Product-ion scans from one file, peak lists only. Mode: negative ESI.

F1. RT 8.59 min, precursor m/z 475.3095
dominant (>50%) | 219.0697
intermediate (10-50%) | 79.9572; 96.9601; 475.3083

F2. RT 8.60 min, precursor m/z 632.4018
dominant (>50%) | 413.3636
intermediate (10-50%) | 414.3669
minor (<10%) | 415.3698; 632.4018

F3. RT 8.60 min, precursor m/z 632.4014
dominant (>50%) | 632.4021
minor (<10%) | 59.0135; 71.0136; 89.0243; 101.0244; 253.2537

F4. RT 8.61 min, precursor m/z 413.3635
dominant (>50%) | 413.3639
intermediate (10-50%) | 72.9929

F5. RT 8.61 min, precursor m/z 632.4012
dominant (>50%) | 632.4013
intermediate (10-50%) | 59.0135; 71.0137
minor (<10%) | 253.2535

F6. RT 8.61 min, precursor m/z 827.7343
dominant (>50%) | 827.7344

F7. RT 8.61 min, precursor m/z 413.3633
dominant (>50%) | 413.3635

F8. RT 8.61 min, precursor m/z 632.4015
dominant (>50%) | 632.4020
minor (<10%) | 59.0135; 71.0136; 89.0244; 101.0245; 253.2539

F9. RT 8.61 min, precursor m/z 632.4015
dominant (>50%) | 632.4020
intermediate (10-50%) | 71.0136

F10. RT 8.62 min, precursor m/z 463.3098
dominant (>50%) | 463.3099
intermediate (10-50%) | 179.0382
minor (<10%) | 180.0416

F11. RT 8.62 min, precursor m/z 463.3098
dominant (>50%) | 179.0385
minor (<10%) | 79.9571; 463.3100

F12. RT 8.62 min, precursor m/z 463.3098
dominant (>50%) | 179.0384
intermediate (10-50%) | 79.9573; 463.3084
minor (<10%) | 207.0695; 221.0853

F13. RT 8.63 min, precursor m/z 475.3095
dominant (>50%) | 219.0696
intermediate (10-50%) | 79.9572
minor (<10%) | 80.9651; 139.1127; 475.3051

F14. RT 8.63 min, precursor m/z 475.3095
dominant (>50%) | 219.0698
intermediate (10-50%) | 79.9572

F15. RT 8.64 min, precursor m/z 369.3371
dominant (>50%) | 369.3375
intermediate (10-50%) | 323.3320

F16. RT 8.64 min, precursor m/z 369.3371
dominant (>50%) | 369.3370

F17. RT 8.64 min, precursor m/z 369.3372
dominant (>50%) | 369.3375
intermediate (10-50%) | 323.3320

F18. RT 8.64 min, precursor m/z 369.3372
dominant (>50%) | 369.3375
intermediate (10-50%) | 323.3319

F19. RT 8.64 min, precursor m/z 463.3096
dominant (>50%) | 179.0385
minor (<10%) | 79.9571; 395.3531; 463.3039

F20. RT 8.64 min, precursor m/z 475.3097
dominant (>50%) | 219.0699
intermediate (10-50%) | 79.9572
minor (<10%) | 139.1130; 475.3056

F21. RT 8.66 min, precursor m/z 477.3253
dominant (>50%) | 477.3252

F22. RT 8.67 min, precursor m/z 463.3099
dominant (>50%) | 179.0381
intermediate (10-50%) | 79.9571

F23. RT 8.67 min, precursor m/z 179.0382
dominant (>50%) | 79.9572; 179.0382

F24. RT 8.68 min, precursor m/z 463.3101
dominant (>50%) | 179.0387
minor (<10%) | 79.9572; 207.0699; 463.3101

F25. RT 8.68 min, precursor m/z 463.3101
dominant (>50%) | 179.0384
intermediate (10-50%) | 79.9572; 463.3091

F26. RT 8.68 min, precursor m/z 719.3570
dominant (>50%) | 683.3806; 719.3558
intermediate (10-50%) | 645.4045; 647.4053

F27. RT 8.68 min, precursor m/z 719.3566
dominant (>50%) | 609.4277; 645.4052; 647.4044

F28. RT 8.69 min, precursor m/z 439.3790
dominant (>50%) | 439.3791

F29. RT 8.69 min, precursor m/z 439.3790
dominant (>50%) | 439.3795
intermediate (10-50%) | 72.9929

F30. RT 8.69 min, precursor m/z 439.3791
dominant (>50%) | 439.3795
intermediate (10-50%) | 72.9929

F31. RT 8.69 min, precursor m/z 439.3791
dominant (>50%) | 439.3784
intermediate (10-50%) | 72.9929

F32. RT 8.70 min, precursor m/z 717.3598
dominant (>50%) | 645.4061
intermediate (10-50%) | 609.4301; 681.3811

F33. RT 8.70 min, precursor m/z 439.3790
dominant (>50%) | 439.3785
intermediate (10-50%) | 72.9930

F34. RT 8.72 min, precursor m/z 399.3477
dominant (>50%) | 399.3479
intermediate (10-50%) | 72.9930

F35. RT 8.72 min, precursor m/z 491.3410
dominant (>50%) | 79.9572; 235.1011

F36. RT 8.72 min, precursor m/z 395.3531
dominant (>50%) | 395.3531

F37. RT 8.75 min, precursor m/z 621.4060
dominant (>50%) | 585.4296; 621.4139

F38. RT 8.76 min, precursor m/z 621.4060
dominant (>50%) | 621.4060

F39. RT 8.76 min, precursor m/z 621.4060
dominant (>50%) | 585.4292; 621.4000

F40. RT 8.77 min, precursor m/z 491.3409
dominant (>50%) | 395.3528
intermediate (10-50%) | 396.3561
minor (<10%) | 397.3591; 399.3476

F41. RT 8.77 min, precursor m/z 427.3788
dominant (>50%) | 427.3788

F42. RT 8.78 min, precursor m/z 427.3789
dominant (>50%) | 427.3793
intermediate (10-50%) | 72.9929

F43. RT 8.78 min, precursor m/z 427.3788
dominant (>50%) | 427.3796
intermediate (10-50%) | 72.9929

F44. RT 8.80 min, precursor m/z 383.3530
dominant (>50%) | 383.3534
intermediate (10-50%) | 337.3479

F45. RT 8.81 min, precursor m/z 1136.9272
dominant (>50%) | 1136.9276

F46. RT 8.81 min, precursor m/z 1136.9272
dominant (>50%) | 383.3536
intermediate (10-50%) | 337.3481; 752.5690; 1136.9329

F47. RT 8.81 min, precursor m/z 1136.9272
dominant (>50%) | 383.3533
intermediate (10-50%) | 752.5693; 1136.9437

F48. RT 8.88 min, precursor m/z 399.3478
dominant (>50%) | 399.3478
intermediate (10-50%) | 395.3531

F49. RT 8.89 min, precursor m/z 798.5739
dominant (>50%) | 798.5739

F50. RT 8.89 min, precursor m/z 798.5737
dominant (>50%) | 752.5696

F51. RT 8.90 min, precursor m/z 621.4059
dominant (>50%) | 585.4290; 621.4095
intermediate (10-50%) | 255.2331; 329.1893

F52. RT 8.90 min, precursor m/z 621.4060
dominant (>50%) | 585.4303; 621.4146
intermediate (10-50%) | 255.2333

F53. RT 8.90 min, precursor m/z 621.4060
dominant (>50%) | 585.4297

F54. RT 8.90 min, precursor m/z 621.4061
dominant (>50%) | 255.2336; 329.1896; 585.4281

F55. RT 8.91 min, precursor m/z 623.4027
dominant (>50%) | 587.4274; 623.4052
intermediate (10-50%) | 585.4288

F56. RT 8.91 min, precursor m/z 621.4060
dominant (>50%) | 585.4290; 621.4090

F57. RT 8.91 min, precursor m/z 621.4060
dominant (>50%) | 585.4296; 621.4120

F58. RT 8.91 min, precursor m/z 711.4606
dominant (>50%) | 711.4607

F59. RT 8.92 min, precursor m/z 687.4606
dominant (>50%) | 687.4608

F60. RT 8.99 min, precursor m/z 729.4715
dominant (>50%) | 729.4717

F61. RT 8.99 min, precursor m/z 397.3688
dominant (>50%) | 397.3687

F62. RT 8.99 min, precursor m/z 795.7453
dominant (>50%) | 795.7454

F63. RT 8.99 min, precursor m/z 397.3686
dominant (>50%) | 397.3689
intermediate (10-50%) | 351.3637
